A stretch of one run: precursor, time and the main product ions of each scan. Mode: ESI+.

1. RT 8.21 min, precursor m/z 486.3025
strong (>30%): 374.229
medium (5-30%): 244.095 262.106 375.234 376.234
weak (<5%): 118.064 130.988 135.968 176.953 193.985 197.975 202.124 206.999 252.729 255.114 263.113 269.037 275.185 284.846 291.311 326.814 337.166 343.794 374.171 375.280 416.121 449.215 483.761

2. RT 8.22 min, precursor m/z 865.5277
strong (>30%): 107.970 151.074 158.963 191.069 226.950 249.116 269.863 325.265 346.164 364.142 371.151 378.940 398.280 399.209 402.228 413.276 438.235 486.351 503.245 592.727 595.458 720.042 727.519 797.534 798.757 799.674 852.978 862.568

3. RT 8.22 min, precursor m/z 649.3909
strong (>30%): 213.075 647.443
medium (5-30%): 121.062 133.060 148.119 149.059 155.832 179.115 185.079 207.108 226.952 235.133 263.193 284.265 311.074 362.924 374.213 406.062 426.221 458.798 535.328 537.328 589.438 612.404 618.377 620.423 646.456 646.518

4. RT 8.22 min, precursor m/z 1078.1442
strong (>30%): 155.072 174.944 180.917 243.942 267.997 269.001 280.883 285.017 293.741 299.055 300.055 320.873 341.018 355.078 356.059 361.027 371.109 373.109 429.094 431.087 537.921 547.239 589.287 615.219 691.803 754.505 837.738 910.577

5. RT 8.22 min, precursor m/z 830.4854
strong (>30%): 171.117 206.118 226.125 226.953 233.127 242.153 260.159 277.103 288.160 295.120 306.167 317.152 334.167 335.176 365.286 419.236 487.361 506.437 515.335 596.435 599.396 658.408 659.428 710.548 727.989 770.566 771.555 828.562

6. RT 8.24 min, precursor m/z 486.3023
strong (>30%): 374.230
medium (5-30%): 262.105 263.108 375.230
weak (<5%): 104.099 121.104 133.088 135.007 148.973 155.201 169.028 189.001 199.988 209.803 213.981 231.092 244.092 245.106 256.881 319.381 332.937 374.156 376.243 409.414 429.238 449.966 479.666 484.700

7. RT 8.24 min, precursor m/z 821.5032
strong (>30%): 107.966 158.975 163.987 173.091 226.952 227.212 243.948 259.212 265.971 268.867 294.936 323.112 336.929 343.145 344.134 354.403 357.188 374.206 420.313 434.872 486.349 489.377 533.100 534.061 563.385 643.899 671.427 681.483

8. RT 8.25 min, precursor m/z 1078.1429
strong (>30%): 151.047 163.046 166.061 169.064 223.068 268.002 270.822 272.929 275.893 281.048 281.073 282.052 341.014 355.071 356.737 357.066 358.065 429.086 432.088 459.331 463.096 465.217 482.206 495.870 500.908 515.886 830.611 910.655

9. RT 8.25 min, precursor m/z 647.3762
strong (>30%): 119.084 137.011 157.101 183.097 189.121 190.127 209.078 211.056 213.082 235.135 281.141 282.132 360.146 391.276 391.303 392.278 392.329 440.217 459.723 475.263 475.304 535.323 574.326 584.423 587.449 588.375 644.411 645.486

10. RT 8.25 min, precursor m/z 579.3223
strong (>30%): 121.865 125.060 129.989 133.088 184.884 211.100 278.208 295.175 314.185 363.129 368.396 392.177 405.132 445.918 465.042 466.236 467.263 535.340 536.192 539.423 544.723 576.380 576.414 576.882 577.314 577.372 577.448 577.626

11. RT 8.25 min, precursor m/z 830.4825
strong (>30%): 189.162 205.083 210.912 219.141 228.137 236.094 238.106 242.161 242.859 244.169 249.109 259.103 277.101 278.098 288.171 334.164 352.917 368.224 371.163 484.253 575.374 598.404 658.431 661.491 770.542 772.569 828.541 828.589

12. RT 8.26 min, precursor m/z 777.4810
strong (>30%): 355.058 663.411 775.537
medium (5-30%): 109.025 138.056 208.143 212.064 226.981 231.098 252.075 295.107 301.213 339.175 362.856 371.155 391.272 407.250 421.137 461.141 486.375 504.111 664.417 708.745 710.441 719.458 759.553 761.732 775.272

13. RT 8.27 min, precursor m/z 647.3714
strong (>30%): 161.095 235.130 391.286 535.323 645.497
medium (5-30%): 121.016 136.866 137.012 149.093 172.121 184.890 189.132 193.048 195.071 213.072 237.140 254.072 263.124 270.976 279.154 281.135 282.140 373.109 392.297 423.197 535.404 580.360 588.411

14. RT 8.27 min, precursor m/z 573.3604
strong (>30%): 192.102 202.257 230.116 237.161 247.104 248.106 248.131 253.137 255.155 266.142 275.863 281.784 329.222 337.243 349.166 360.214 369.195 372.160 406.206 449.231 460.266 461.293 463.327 465.248 521.329 549.266 568.465 570.364

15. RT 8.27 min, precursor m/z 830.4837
strong (>30%): 105.050 131.057 133.067 162.092 218.826 226.122 244.169 259.093 260.164 277.109 293.168 303.151 304.156 306.173 307.180 334.164 335.171 389.209 405.288 486.287 598.405 665.555 710.524 770.565 771.498 826.614 828.243 828.570

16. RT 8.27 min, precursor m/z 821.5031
strong (>30%): 99.951 218.920 222.094 225.144 226.951 233.075 243.938 259.128 315.908 341.790 351.192 371.168 388.158 392.849 418.279 427.166 467.974 477.019 477.319 481.192 482.883 573.415 582.913 678.738 751.528 760.469 817.557 819.578

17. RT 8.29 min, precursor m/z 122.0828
strong (>30%): 106.065 107.073
medium (5-30%): 103.951 105.062 108.074 118.029 119.015 120.082

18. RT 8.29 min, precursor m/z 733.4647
strong (>30%): 153.049 179.101 181.091 184.881 195.126 208.130 211.088 236.129 245.942 250.143 252.877 269.105 286.164 293.175 294.150 339.971 353.205 357.997 391.274 513.326 539.497 574.435 628.709 665.584 687.546 730.515 731.520 733.470

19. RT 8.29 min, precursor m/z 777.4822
strong (>30%): 226.948 775.528
medium (5-30%): 128.956 129.993 147.089 159.018 172.116 184.895 194.998 243.125 265.964 287.118 301.065 336.695 338.227 411.449 421.166 456.125 476.194 550.264 559.389 569.823 630.662 656.035 665.386 666.423 749.506 777.475

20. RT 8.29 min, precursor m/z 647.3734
strong (>30%): 105.072 116.068 127.035 137.007 158.963 175.113 180.072 209.899 211.057 216.155 252.875 255.143 263.127 281.143 281.177 321.208 363.182 391.283 415.253 423.198 436.442 475.302 535.325 536.321 537.336 587.417 645.502
medium (5-30%): 642.980

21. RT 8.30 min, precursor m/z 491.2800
strong (>30%): 111.115 142.931 184.887 203.104 245.125 267.085 274.806 306.925 310.815 350.312 379.195 379.210 379.219 380.214 410.126 413.276 488.317 488.369 488.831 489.293 489.327 489.387
medium (5-30%): 156.987 400.881

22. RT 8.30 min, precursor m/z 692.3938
strong (>30%): 182.079 211.061 632.443 689.509 690.521
medium (5-30%): 126.095 165.050 183.103 196.848 200.093 212.071 228.083 250.075 256.155 266.143 293.087 302.162 307.117 311.288 424.366 498.345 499.342 521.349 610.468 611.471 633.458 634.446 690.155

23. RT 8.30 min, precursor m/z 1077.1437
strong (>30%): 158.096 158.965 179.867 224.061 230.802 238.241 242.917 251.096 257.928 268.965 281.053 282.047 287.330 299.053 302.057 356.075 357.068 372.168 379.200 383.136 385.189 391.312 404.980 432.274 482.197 775.559 954.703 1003.615

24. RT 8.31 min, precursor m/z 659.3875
strong (>30%): 223.142 224.144 269.151 306.205 333.143 353.208 547.333 599.437 600.448
medium (5-30%): 205.136 207.136 234.113 251.138 313.198 334.132 353.240 357.242 381.276 417.260 443.326 445.261 446.242 465.332 487.320 577.464 578.454 601.432 657.445

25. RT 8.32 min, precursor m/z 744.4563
strong (>30%): 205.084 251.092 269.103 685.479 687.480 742.515
medium (5-30%): 159.080 177.093 187.076 188.078 189.092 215.067 223.096 233.081 234.149 252.097 270.108 290.140 305.172 460.270 463.228 515.333 572.391 575.354 684.511 686.475 686.510 688.481

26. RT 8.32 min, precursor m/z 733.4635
strong (>30%): 135.114 158.013 158.969 193.089 203.794 207.140 250.144 276.124 293.169 305.147 312.934 326.067 329.247 333.108 333.951 337.090 392.270 393.280 401.101 453.265 519.382 531.090 536.460 609.329 730.322 730.513 731.538 731.581

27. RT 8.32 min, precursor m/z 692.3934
strong (>30%): 689.516 690.526
medium (5-30%): 182.903 193.050 211.058 238.149 284.149 303.154 305.147 306.210 312.301 320.203 339.344 347.142 360.326 366.149 446.961 480.268 520.335 549.360 554.376 610.455 612.474 622.378 632.451 633.454 662.203 677.586

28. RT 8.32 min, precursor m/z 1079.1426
strong (>30%): 1077.263
medium (5-30%): 149.046 150.039 226.950 232.896 236.987 259.927 283.039 301.055 313.078 333.250 336.140 355.062 356.062 358.075 371.098 434.076 449.245 469.155 508.258 577.751 629.423 748.504 898.971 997.666 1038.231 1074.660 1077.049

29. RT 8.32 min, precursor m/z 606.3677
strong (>30%): 113.134 118.161 148.109 149.092 187.938 188.107 190.121 216.064 217.121 235.133 258.144 265.974 276.156 276.885 277.167 283.280 294.168 322.161 364.244 365.239 370.144 393.232 434.290 435.292 494.309 495.316 603.414 603.431

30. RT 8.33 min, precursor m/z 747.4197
strong (>30%): 187.074 205.087 233.081 251.091 269.101 687.479 744.535 745.504
medium (5-30%): 159.081 177.090 178.095 188.078 206.087 215.071 223.098 270.104 305.173 308.152 379.222 403.212 460.265 515.330 575.357 663.499 684.521 685.471 686.477 688.487

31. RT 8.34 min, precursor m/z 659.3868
strong (>30%): 139.120 223.145 269.146 353.206 354.211 381.273 417.269 465.330 466.334 487.322 577.458 599.433 600.444
medium (5-30%): 184.889 224.140 268.760 279.157 307.198 331.200 333.147 357.246 358.239 375.194 418.239 418.277 471.115 547.328 548.349

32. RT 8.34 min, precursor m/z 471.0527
strong (>30%): 116.053 172.115
medium (5-30%): 99.903 105.982 118.051 128.141 132.987 143.095 165.966 171.930 173.117 174.110 181.957 199.136 201.061 204.092 215.182 221.107 265.948 268.023 270.017 287.030 300.982 353.104 399.253 411.288 468.310 469.387

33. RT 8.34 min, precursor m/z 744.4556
strong (>30%): 187.074 233.080 251.091 269.101 572.390 687.481
medium (5-30%): 154.058 159.081 177.090 205.083 215.070 223.094 249.156 270.104 308.147 379.224 403.207 460.263 515.337 575.356 576.365 627.464 635.374 684.514 685.478 686.471 688.482 742.518

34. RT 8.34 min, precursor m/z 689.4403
strong (>30%): 153.101 209.104 251.091 303.043 367.129 395.311 640.410 666.429 686.435 686.810
medium (5-30%): 130.011 157.895 179.989 202.113 243.942 269.860 333.097 336.078 339.146 371.220 414.151 435.283 469.788 496.291 548.413 580.362 662.504 686.976

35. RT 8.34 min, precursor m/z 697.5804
strong (>30%): 360.323 361.324
medium (5-30%): 123.116 129.982 136.008 158.968 173.117 191.039 215.100 260.090 275.790 288.025 305.811 311.300 323.048 331.175 362.343 371.155 372.169 442.324 490.835 535.303 610.495 628.744 694.488 694.566 695.480 695.666

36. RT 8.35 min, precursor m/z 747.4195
strong (>30%): 187.075 205.086 233.080 251.091 269.102 687.479 745.508
medium (5-30%): 131.088 143.085 159.081 177.091 206.089 215.069 223.097 252.095 270.102 305.171 379.225 403.207 404.208 463.226 515.332 575.359 576.351 627.458 688.481 744.534 745.529

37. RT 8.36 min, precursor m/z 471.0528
strong (>30%): 116.052 172.116
medium (5-30%): 102.135 118.046 128.146 129.137 158.965 169.883 174.108 180.051 190.039 196.974 197.980 220.079 242.081 266.802 287.050 288.015 303.151 324.146 368.362 394.152 441.822 467.806 468.288 469.219 469.309 469.385

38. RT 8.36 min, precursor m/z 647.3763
strong (>30%): 645.487
medium (5-30%): 154.971 165.050 194.063 211.001 211.062 318.184 363.180 423.193 463.349 474.305 475.306 476.300 535.321 578.793 587.424 588.423 589.448 612.305
weak (<5%): 137.010 153.003 158.961 177.128 254.891 267.873 331.276 379.909 644.614

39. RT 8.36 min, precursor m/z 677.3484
strong (>30%): 135.119 189.091 237.077 239.091 279.088 321.314 338.340 339.339 617.390 674.459
medium (5-30%): 121.099 187.074 191.071 193.081 215.072 219.067 221.080 233.082 251.092 261.075 280.089 297.095 353.161 414.268 505.282 618.394 620.420 675.466

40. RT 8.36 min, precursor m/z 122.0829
strong (>30%): 106.065 107.072
medium (5-30%): 94.930 95.087 107.900 108.081 120.079

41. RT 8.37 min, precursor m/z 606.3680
strong (>30%): 129.991 174.132 189.086 189.132 190.125 207.134 217.119 236.132 258.145 262.152 276.180 277.157 288.972 294.161 322.159 337.184 364.250 383.199 407.278 435.216 507.333 519.327 570.293 576.388 603.405 603.469 604.413 604.473

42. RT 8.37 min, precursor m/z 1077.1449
strong (>30%): 209.017 221.090 226.950 269.011 285.008 299.067 315.103 343.014 355.066 356.062 357.068 361.042 372.091 429.088 448.388 496.105 537.095 913.564 939.587 940.592 941.596
medium (5-30%): 147.060 208.103 249.950 341.022 395.809 415.037 517.333

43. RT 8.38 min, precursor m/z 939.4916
strong (>30%): 219.173 220.175 301.178 472.233 527.301 661.410
medium (5-30%): 238.960 249.126 261.253 264.121 386.231 413.238 421.244 444.281 499.408 503.178 583.359 584.376 631.402 634.405 662.405 663.410 879.629 884.943 887.787 923.903 924.260 937.643

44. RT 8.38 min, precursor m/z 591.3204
strong (>30%): 211.061 213.074 419.237 479.258 480.269 481.272 531.366 535.323 589.418
medium (5-30%): 108.051 155.070 165.072 169.091 175.046 193.048 194.051 213.123 285.149 287.140 335.225 367.132 391.734 406.206 420.268 423.197 482.278 533.376 591.322

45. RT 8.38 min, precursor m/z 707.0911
strong (>30%): 103.943 120.081 151.042 208.143 211.042 226.043 227.038 243.206 282.047 287.003 299.057 327.163 350.286 355.069 355.103 356.060 357.067 358.067 363.272 375.199 397.113 421.060 504.795 552.189 580.557 649.441 703.501 705.500

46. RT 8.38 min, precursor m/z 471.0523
strong (>30%): 116.052 172.114 469.384
medium (5-30%): 109.098 115.969 118.048 129.986 148.951 169.922 171.930 172.144 173.118 174.108 180.032 186.884 209.017 210.077 234.033 270.007 283.263 286.025 287.779 296.013 298.993 337.188 450.696 469.283 469.324

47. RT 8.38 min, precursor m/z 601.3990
strong (>30%): 123.118 153.047 169.826 178.995 180.973 190.138 193.083 196.000 197.007 203.152 210.988 213.009 213.998 276.164 281.100 422.249 453.930 482.896 545.383 570.345 580.374 582.423 598.402 599.364 599.402 599.437 599.482 599.895

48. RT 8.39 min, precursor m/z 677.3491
strong (>30%): 193.086 194.087 215.068 221.082 233.077 237.077 239.091 240.099 261.077 261.147 279.085 289.146 567.312 619.410 619.443 674.458 675.458
medium (5-30%): 191.078 207.104 238.087 251.097 281.089 305.173 311.143 369.256 421.250 617.399 620.413

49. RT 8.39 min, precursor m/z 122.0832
strong (>30%): 101.088 106.064 107.072 108.074
medium (5-30%): 120.078
weak (<5%): 107.095

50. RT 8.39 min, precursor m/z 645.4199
strong (>30%): 95.085 111.042 121.011 121.067 123.014 137.002 149.061 158.963 165.052 194.135 211.057 251.048 252.059 320.153 338.219 363.170 373.182 389.288 392.297 407.294 475.338 482.717 490.090 505.323 533.352 535.306 587.419 642.905

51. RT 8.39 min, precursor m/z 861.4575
strong (>30%): 163.114 314.175 415.172 416.182 471.238 527.302 619.291
medium (5-30%): 149.059 205.118 260.168 267.120 268.167 286.176 321.123 323.183 332.185 472.240 528.299 529.305 563.227 564.212 629.385 675.353 731.422 798.519 800.535 858.531 859.538

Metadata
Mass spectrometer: maXis
Study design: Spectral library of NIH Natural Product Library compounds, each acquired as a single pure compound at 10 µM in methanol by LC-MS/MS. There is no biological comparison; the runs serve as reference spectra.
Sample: run type: standard; method: Bruker maXis qTOF, positive ESI, C18 reversed phase LC-MS/MS; material: natural product library compound MLS000736497
Title: NIH Natural Products Library
Accession: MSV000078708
